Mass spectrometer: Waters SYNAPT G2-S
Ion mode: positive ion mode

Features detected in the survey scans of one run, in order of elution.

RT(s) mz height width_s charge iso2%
519 282.280 8.9e2 8 - -
519 341.269 7.4e2 9 - -
519 506.315 5.1e2 11 - -
520 592.401 5.3e2 4 - -
520 508.379 3.6e2 5 - -
521 297.240 3.1e3 6 - -
521 776.572 1.6e3 3 - -
521 908.553 6.6e2 4 - -
521 314.342 4.6e2 6 - -
522 732.547 2.7e3 3 1 -
522 369.348 1.2e3 5 - -
522 228.233 9.9e2 5 - -
522 376.319 4.4e2 4 - -
523 688.521 2.9e3 6 - -
523 428.376 1.7e3 8 - -
523 368.258 6.6e2 4 1 -
523 659.512 4.9e2 11 - -
523 483.413 4.8e2 5 - -
524 312.363 7.5e3 4 - -
524 600.467 6.2e3 3 1 -
524 644.494 3.9e3 4 - -
524 400.378 3.5e3 4 - -
524 263.237 8.7e2 8 - -
524 615.490 7.3e2 9 - -
524 373.121 3.8e2 13 - -
524 337.104 3.8e2 26 - -
525 672.525 1.3e3 4 1 -
525 539.415 7.8e2 3 - -
525 357.215 4.5e2 7 - -
525 878.642 3.5e2 11 - -
526 451.363 6.5e3 3 1 -
526 297.240 6.4e3 3 1 -
526 495.390 2.2e3 3 - -
526 489.319 1.5e3 4 - -
526 737.263 1.1e3 6 1 -
526 618.422 5.3e2 6 - -
526 537.355 4.2e2 15 - -
526 662.448 4.0e2 5 - -
527 424.364 6.7e3 4 - -
527 341.266 6.0e3 4 - -
527 319.285 5.0e3 4 1 -
527 357.240 3.0e3 4 - -
527 195.123 2.4e3 4 - -
527 151.097 2.4e3 4 - -
527 385.293 1.7e3 3 - -
527 429.319 1.6e3 6 - -
527 133.086 1.5e3 4 - -
527 429.261 1.3e3 3 - -
527 401.267 1.2e3 4 - -
527 445.292 1.1e3 3 - -
527 746.559 9.8e2 18 - -
527 380.338 9.6e2 3 - -
527 445.237 8.9e2 5 - -
527 326.379 8.8e2 15 - -
527 177.114 7.3e2 4 - -
529 374.303 1.2e3 4 - -
529 669.506 4.5e2 6 - -
529 670.509 4.0e2 5 - -
529 909.709 3.8e2 7 - -
530 336.251 1.8e3 3 - -
530 383.363 1.1e3 4 - -
530 444.405 9.4e2 3 - -
531 367.245 9.4e2 6 - -
531 550.421 5.6e2 5 - -
531 442.317 4.6e2 6 - -
531 550.345 3.8e2 7 - -
532 792.597 1.3e3 10 - -
532 842.582 5.9e2 7 - -
532 540.380 3.5e2 18 - -
534 754.534 1.3e3 5 - -
534 427.245 1.1e3 5 - -
534 644.493 1.1e3 9 1 -
534 443.219 8.5e2 5 - -
534 798.554 8.3e2 6 - -
534 377.266 8.3e2 6 - -
534 429.261 8.2e2 10 - -
534 550.415 6.9e2 9 - -
534 688.521 6.0e2 8 1 -
534 473.346 5.4e2 9 - -
534 583.323 5.3e2 10 - -
534 635.284 4.2e2 7 - -
534 517.373 3.9e2 8 - -
535 512.415 3.1e3 8 - -
535 556.441 2.3e3 9 - -
535 600.469 1.4e3 10 - -
535 730.563 1.2e3 4 1 -
535 451.363 9.2e2 11 - -
535 768.544 8.5e2 10 1 -
535 812.571 8.3e2 9 - -
535 575.283 5.6e2 11 - -
535 615.486 5.3e2 10 - -
535 449.267 4.8e2 10 - -
535 856.594 4.1e2 6 - -
535 591.261 4.0e2 10 - -
535 492.363 3.9e2 9 - -
535 577.370 3.9e2 5 - -
536 327.229 1.0e3 4 - -
536 724.521 1.0e3 10 - -
536 591.256 7.4e2 12 1 -
536 834.617 5.5e2 6 - -
